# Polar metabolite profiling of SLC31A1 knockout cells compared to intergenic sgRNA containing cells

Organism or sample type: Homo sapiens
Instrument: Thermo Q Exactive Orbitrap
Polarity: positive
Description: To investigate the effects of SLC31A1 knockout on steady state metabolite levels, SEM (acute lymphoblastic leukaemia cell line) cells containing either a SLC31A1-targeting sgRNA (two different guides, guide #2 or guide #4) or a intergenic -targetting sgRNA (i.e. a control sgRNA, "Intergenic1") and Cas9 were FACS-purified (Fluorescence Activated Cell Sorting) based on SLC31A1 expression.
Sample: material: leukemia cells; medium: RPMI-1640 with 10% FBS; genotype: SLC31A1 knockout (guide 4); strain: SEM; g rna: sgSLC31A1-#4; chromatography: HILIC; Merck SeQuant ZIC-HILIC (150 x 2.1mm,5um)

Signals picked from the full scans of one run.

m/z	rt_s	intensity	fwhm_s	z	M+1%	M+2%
229.118	240	1.7e6	21	-	-	-
123.055	240	1.5e6	22	-	-	-
230.102	240	9.0e5	30	-	-	-
241.150	240	8.4e5	25	-	-	-
140.082	240	6.2e5	10	-	-	-
168.113	240	5.7e5	24	-	-	-
445.936	240	5.6e5	37	-	-	-
422.977	240	3.2e5	34	-	-	-
237.196	240	2.7e5	49	-	-	-
284.124	240	2.4e5	39	-	-	-
318.118	240	2.2e5	28	-	-	-
245.065	241	7.1e5	16	-	-	-
445.725	241	4.3e5	42	-	-	-
111.493	241	3.3e5	41	-	-	-
343.113	241	2.9e5	18	-	-	-
175.060	241	2.7e5	19	-	-	-
250.092	241	2.3e5	34	-	-	-
181.061	241	2.2e5	33	-	-	-
226.118	242	1.3e6	31	-	-	-
74.060	242	9.0e5	15	-	-	-
242.102	242	7.2e5	41	-	-	-
428.951	242	6.8e5	39	-	-	-
283.092	242	5.1e5	18	-	-	-
260.113	242	4.3e5	45	-	-	-
256.129	242	4.0e5	39	-	-	-
185.056	242	3.0e5	20	-	-	-
140.034	242	2.7e5	26	-	-	-
253.082	242	2.3e5	30	-	-	-
227.102	243	1.7e6	28	1	13	-
195.076	243	1.0e6	31	1	12	-
255.097	243	6.2e5	32	-	-	-
502.004	243	3.0e5	13	-	-	-
259.129	243	3.0e5	36	-	-	-
306.118	243	2.2e5	25	-	-	-
191.081	244	5.0e5	22	-	-	-
224.092	244	3.8e5	18	-	-	-
262.201	244	3.4e5	16	-	-	-
446.235	244	3.2e5	24	-	-	-
445.945	246	1.6e6	42	1	14	14
230.066	246	7.9e5	20	-	-	-
